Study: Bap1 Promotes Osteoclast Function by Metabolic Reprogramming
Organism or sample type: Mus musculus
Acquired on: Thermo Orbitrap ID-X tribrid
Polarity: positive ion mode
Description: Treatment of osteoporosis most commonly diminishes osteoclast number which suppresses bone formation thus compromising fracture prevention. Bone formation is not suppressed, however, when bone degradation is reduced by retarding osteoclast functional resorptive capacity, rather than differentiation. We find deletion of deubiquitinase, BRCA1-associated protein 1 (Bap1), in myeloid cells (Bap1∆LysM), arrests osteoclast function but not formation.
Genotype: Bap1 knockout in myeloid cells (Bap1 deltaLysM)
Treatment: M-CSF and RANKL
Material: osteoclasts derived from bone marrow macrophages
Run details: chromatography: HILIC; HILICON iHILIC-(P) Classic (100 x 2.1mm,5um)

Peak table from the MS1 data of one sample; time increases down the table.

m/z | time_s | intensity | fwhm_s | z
198.113 | 825 | 2.8e3 | 25 | -
164.007 | 825 | 2.7e3 | 35 | -
132.077 | 826 | 2.4e4 | 8 | -
162.112 | 826 | 3.2e3 | 15 | -
160.087 | 826 | 3.0e3 | 14 | -
214.927 | 826 | 2.8e3 | 8 | -
180.102 | 828 | 3.5e3 | 20 | -
124.051 | 828 | 2.3e3 | 23 | -
176.967 | 830 | 4.2e3 | 92 | -
133.097 | 830 | 4.1e3 | 39 | -
87.044 | 830 | 2.7e3 | 18 | -
198.953 | 832 | 1.2e5 | 8 | -
171.113 | 832 | 5.9e4 | 16 | -
88.112 | 832 | 3.5e4 | 29 | -
104.071 | 832 | 2.4e4 | 148 | -
594.845 | 832 | 1.3e4 | 105 | -
202.925 | 832 | 9.3e3 | 41 | -
105.954 | 832 | 3.4e3 | 20 | -
186.124 | 832 | 2.8e3 | 78 | -
157.086 | 832 | 2.4e3 | 14 | -
74.096 | 835 | 7.8e4 | 27 | -
131.118 | 835 | 4.9e4 | 61 | -
173.478 | 835 | 3.9e4 | 12 | -
173.479 | 835 | 2.0e4 | 39 | -
214.091 | 835 | 1.6e4 | 74 | -
236.950 | 835 | 1.4e4 | 53 | -
194.085 | 835 | 1.4e4 | 74 | -
202.109 | 835 | 1.2e4 | 130 | -
131.082 | 835 | 1.2e4 | 10 | -
574.840 | 835 | 1.1e4 | 61 | -
478.847 | 835 | 1.0e4 | 10 | -
460.837 | 835 | 1.0e4 | 8 | -
296.926 | 835 | 9.5e3 | 8 | -
255.944 | 835 | 9.0e3 | 8 | -
112.039 | 835 | 9.0e3 | 10 | -
324.908 | 835 | 8.9e3 | 18 | -
552.857 | 835 | 8.7e3 | 20 | -
234.206 | 835 | 8.5e3 | 8 | -
133.076 | 835 | 8.3e3 | 18 | -
658.784 | 835 | 8.0e3 | 8 | -
